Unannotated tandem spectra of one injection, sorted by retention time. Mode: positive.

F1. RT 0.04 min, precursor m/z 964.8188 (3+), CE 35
  1947.4382;120
  1953.1462;326
  1963.5707;198
  1965.7654;188
  1966.7667;85
  1968.3624;999
  1972.4851;106
  1973.4088;86
  1976.4423;90
  1996.0032;106

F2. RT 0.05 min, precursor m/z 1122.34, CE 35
  917.5759;999

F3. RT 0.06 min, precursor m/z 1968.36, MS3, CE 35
  1899.6194;286
  1912.7498;219
  1927.5139;211
  1935.3037;256
  1936.5247;164
  1952.1023;104
  1953.3223;999
  1954.6414;296
  1958.1550;217
  1964.7322;142

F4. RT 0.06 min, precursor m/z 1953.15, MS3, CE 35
  1856.0815;464
  1882.3538;520
  1896.2820;825
  1897.3418;999
  1911.6931;391
  1922.0149;305
  1926.4355;301
  1929.9001;355
  1931.1216;383
  1940.1697;320

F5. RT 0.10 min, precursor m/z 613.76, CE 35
  310.4582;999

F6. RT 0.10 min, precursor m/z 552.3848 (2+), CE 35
  422.4760;999
  674.6592;450

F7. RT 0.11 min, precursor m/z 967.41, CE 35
  351.8880;119
  628.4937;999
  736.5862;829

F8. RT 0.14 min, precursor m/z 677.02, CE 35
  362.5216;999
  436.1376;919

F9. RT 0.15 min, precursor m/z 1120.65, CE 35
  766.1055;999

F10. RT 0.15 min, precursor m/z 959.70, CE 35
  700.1384;999

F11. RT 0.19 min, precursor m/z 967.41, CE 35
  589.0121;610
  829.6970;633
  951.5012;999

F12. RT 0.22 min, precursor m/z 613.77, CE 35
  506.7954;999

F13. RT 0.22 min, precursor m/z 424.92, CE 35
  129.5704;999
  247.5733;618
  261.5848;427

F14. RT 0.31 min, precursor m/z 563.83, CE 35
  340.6858;999

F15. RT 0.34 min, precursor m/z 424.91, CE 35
  255.7397;999

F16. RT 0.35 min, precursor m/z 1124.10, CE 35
  503.7092;999
  601.7262;185

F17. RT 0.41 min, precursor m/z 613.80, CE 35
  333.9097;999

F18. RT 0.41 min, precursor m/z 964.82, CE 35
  647.0623;999

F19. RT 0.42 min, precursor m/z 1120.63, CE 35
  378.6157;999
  542.6652;733
  1042.0756;485
  1104.7166;266

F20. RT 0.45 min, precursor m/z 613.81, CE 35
  343.2617;999

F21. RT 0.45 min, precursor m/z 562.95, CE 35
  437.0511;999

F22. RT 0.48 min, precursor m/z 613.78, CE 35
  519.8084;999

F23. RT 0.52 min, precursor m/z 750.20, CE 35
  381.9133;999
  416.2017;683
  684.1773;848

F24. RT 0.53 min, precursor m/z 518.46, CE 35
  134.2610;246
  217.5564;999

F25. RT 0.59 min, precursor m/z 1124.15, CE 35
  1084.6893;999

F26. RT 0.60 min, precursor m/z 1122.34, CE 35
  344.5665;430
  860.6371;999

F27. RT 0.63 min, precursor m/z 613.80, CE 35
  264.6715;999

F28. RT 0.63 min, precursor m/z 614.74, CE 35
  391.5585;234
  426.2045;999

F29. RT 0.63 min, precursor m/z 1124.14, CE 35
  624.4650;999

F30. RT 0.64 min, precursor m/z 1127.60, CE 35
  518.2935;718
  968.5630;999

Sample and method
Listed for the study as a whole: food metagenome, blank sample
Mass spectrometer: LTQ-FT (Thermo Fisher Scientific)
Sample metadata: organism: food metagenome; food: Lactic acid bacteria beverages
Study: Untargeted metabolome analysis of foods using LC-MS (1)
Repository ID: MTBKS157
